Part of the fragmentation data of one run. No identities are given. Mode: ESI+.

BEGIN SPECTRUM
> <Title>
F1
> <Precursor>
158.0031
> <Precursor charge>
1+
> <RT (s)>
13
# peak_mz	I
78.9973	7
97.0077	45
106.9921	36
125.0027	100
END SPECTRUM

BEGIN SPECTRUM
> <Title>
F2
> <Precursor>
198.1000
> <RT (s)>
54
# peak_mz	I
111.0554	4
112.0588	5
138.0663	44
139.0702	100
174.9850	2
END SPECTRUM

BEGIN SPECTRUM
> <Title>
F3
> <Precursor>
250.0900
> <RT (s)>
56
# peak_mz	I
148.0619	15
186.0777	6
204.0877	6
214.0723	4
232.0831	100
250.0899	39
END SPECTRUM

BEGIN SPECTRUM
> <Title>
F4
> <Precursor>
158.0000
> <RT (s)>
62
# peak_mz	I
78.9973	7
97.0077	43
106.9920	37
125.0026	100
148.0186	2
END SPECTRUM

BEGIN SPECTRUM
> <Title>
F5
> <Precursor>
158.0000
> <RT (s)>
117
# peak_mz	I
78.9972	7
97.0077	46
106.9920	38
112.0758	3
125.0026	100
125.0961	3
148.0186	2
END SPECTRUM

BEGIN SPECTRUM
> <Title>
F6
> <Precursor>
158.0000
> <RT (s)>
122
# peak_mz	I
78.9972	6
97.0077	44
98.0601	3
100.0757	3
106.9920	37
112.0758	5
125.0026	100
125.0961	3
148.0186	2
END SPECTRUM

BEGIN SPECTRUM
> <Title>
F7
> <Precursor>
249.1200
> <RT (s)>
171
# peak_mz	I
188.0944	5
203.1186	6
216.0899	8
231.1131	100
249.1240	42
END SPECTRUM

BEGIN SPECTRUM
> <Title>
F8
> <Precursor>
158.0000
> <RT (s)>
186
# peak_mz	I
78.9973	6
97.0077	43
106.9920	37
125.0026	100
148.0184	2
END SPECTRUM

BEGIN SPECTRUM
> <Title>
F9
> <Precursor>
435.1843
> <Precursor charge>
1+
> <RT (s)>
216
# peak_mz	I
95.0491	67
119.0857	67
122.0711	97
155.0696	82
163.0756	70
253.1238	59
389.1257	86
389.1717	64
399.1056	82
417.1643	100
END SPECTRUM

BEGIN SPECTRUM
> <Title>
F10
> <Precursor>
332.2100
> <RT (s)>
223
# peak_mz	I
97.0651	50
99.0444	44
109.0648	47
139.0761	63
169.0862	100
251.0913	90
261.1101	43
269.1005	54
297.0957	98
297.1296	64
END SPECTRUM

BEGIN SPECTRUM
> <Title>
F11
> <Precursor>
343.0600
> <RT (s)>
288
# peak_mz	I
93.0699	3
109.0648	6
191.1066	4
215.1076	3
219.1018	3
279.1234	6
283.0421	7
293.1012	4
307.1171	3
343.0642	100
END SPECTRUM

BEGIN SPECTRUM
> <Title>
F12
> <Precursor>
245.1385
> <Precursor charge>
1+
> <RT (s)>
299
# peak_mz	I
97.1013	65
107.0856	43
122.1046	29
123.0808	28
125.0963	100
168.1101	40
189.1127	75
197.1175	42
227.1272	44
245.1370	60
END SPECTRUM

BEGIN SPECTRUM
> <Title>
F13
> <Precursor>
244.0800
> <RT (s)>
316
# peak_mz	I
172.0871	21
173.0909	92
175.1063	8
199.0702	14
201.0856	16
209.1176	9
216.0775	13
217.0807	100
219.0962	10
227.1273	6
END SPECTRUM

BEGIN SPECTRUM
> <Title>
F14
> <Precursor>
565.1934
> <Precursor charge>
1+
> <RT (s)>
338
# peak_mz	I
167.1703	4
171.0493	4
179.9439	4
182.0797	4
193.0611	100
292.6829	5
328.9224	4
340.0703	4
359.0014	4
END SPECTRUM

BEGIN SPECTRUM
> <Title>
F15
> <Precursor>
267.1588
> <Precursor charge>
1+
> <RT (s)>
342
# peak_mz	I
123.0803	40
161.0962	35
189.0907	25
189.1274	29
203.1072	28
207.1014	32
231.1380	34
249.1109	38
249.1487	36
267.1575	100
END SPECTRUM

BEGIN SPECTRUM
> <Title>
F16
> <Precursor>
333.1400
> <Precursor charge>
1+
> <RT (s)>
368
# peak_mz	I
227.1192	8
228.0901	8
240.0895	10
241.0978	8
255.1132	33
259.1080	12
273.1234	76
283.1077	31
301.1181	100
333.1409	32
END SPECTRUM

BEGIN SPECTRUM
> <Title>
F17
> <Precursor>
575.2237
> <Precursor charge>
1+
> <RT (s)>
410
# peak_mz	I
185.0424	3
299.1104	2
331.0992	4
377.1934	2
415.1581	43
429.1739	8
445.1668	3
521.2355	8
539.2469	100
575.2234	64
END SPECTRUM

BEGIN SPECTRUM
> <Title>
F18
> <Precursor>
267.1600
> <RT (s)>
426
# peak_mz	I
109.0650	25
113.0597	17
123.0803	24
151.0759	18
169.0861	99
189.1279	25
193.0860	19
209.1176	34
249.1486	39
267.1573	100
END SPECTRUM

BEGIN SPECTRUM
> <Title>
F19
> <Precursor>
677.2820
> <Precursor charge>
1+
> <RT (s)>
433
# peak_mz	I
241.0975	10
241.1338	5
243.1494	19
269.1284	100
287.1384	6
325.0820	10
326.0891	5
385.1035	18
422.2073	8
645.2565	5
END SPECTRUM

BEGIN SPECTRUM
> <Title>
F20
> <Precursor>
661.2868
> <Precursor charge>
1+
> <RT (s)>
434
# peak_mz	I
150.0915	16
214.1227	14
269.1281	12
271.1451	10
335.1057	12
337.1181	19
367.1283	16
375.1545	19
504.2130	100
506.2296	28
END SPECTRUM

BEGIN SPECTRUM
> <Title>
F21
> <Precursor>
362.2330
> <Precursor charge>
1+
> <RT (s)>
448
# peak_mz	I
79.0544	4
85.0648	3
107.0859	3
119.0851	3
163.0755	3
169.2049	3
216.1756	4
256.1428	3
344.1907	3
362.2361	100
END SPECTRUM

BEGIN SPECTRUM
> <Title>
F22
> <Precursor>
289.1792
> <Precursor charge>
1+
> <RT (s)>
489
# peak_mz	I
93.0700	25
95.0856	34
111.0806	21
121.0649	32
135.0805	37
137.0962	86
153.0912	36
205.1228	26
271.1693	22
289.1783	100
END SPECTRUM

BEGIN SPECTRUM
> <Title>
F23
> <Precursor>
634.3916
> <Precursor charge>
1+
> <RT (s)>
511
# peak_mz	I
117.0911	100
175.1329	36
193.0608	68
211.0716	17
233.0927	20
251.1026	43
251.1837	22
309.1436	34
367.1869	19
447.3464	15
END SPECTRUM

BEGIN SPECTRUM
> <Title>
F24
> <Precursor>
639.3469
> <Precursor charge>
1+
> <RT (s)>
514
# peak_mz	I
197.1152	6
233.0525	4
255.1569	12
273.1674	3
363.1891	8
407.1802	6
421.2323	10
447.2097	3
465.2232	4
639.3475	100
END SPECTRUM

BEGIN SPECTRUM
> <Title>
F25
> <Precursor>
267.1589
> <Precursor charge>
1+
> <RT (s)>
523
# peak_mz	I
109.0650	50
109.1013	38
119.0856	36
121.1015	35
123.0806	59
189.1279	39
221.1541	44
235.1332	59
249.1487	54
267.1575	100
END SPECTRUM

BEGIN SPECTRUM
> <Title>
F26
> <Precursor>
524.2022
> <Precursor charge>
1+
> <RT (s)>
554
# peak_mz	I
156.1025	1
214.1592	10
229.1827	17
242.1896	1
256.2060	11
338.2849	1
384.2307	5
470.2233	1
488.2329	6
524.2025	100
END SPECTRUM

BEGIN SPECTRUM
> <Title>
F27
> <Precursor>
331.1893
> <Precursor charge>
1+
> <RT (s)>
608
# peak_mz	I
97.0649	28
100.0758	27
105.0700	34
111.0443	33
119.0857	30
145.1015	29
147.1171	45
189.1277	37
313.1797	28
331.1886	100
END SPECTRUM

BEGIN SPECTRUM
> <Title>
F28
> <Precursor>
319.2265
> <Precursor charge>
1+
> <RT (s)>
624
# peak_mz	I
93.0697	6
109.1011	8
119.0857	7
123.0804	8
147.1168	8
191.1428	7
255.2107	9
273.2212	14
301.2150	8
319.2250	100
END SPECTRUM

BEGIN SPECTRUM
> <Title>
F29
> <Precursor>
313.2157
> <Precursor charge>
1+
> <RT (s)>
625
# peak_mz	I
117.0700	57
129.0699	100
143.0856	77
145.1014	58
157.1015	68
169.1014	60
171.1174	66
183.1169	58
197.1324	55
281.1896	92
END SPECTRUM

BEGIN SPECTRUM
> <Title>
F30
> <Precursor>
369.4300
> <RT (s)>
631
# peak_mz	I
95.0856	1
109.1013	1
123.0804	1
324.3263	18
369.4286	100
END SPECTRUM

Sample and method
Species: Pseudo-nitzschia delicatissima
MS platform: Q-Exactive
Extract: filtered (DOM)
Material: culture dissolved organic matter
Data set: Pseudonitzschia Metabolomes
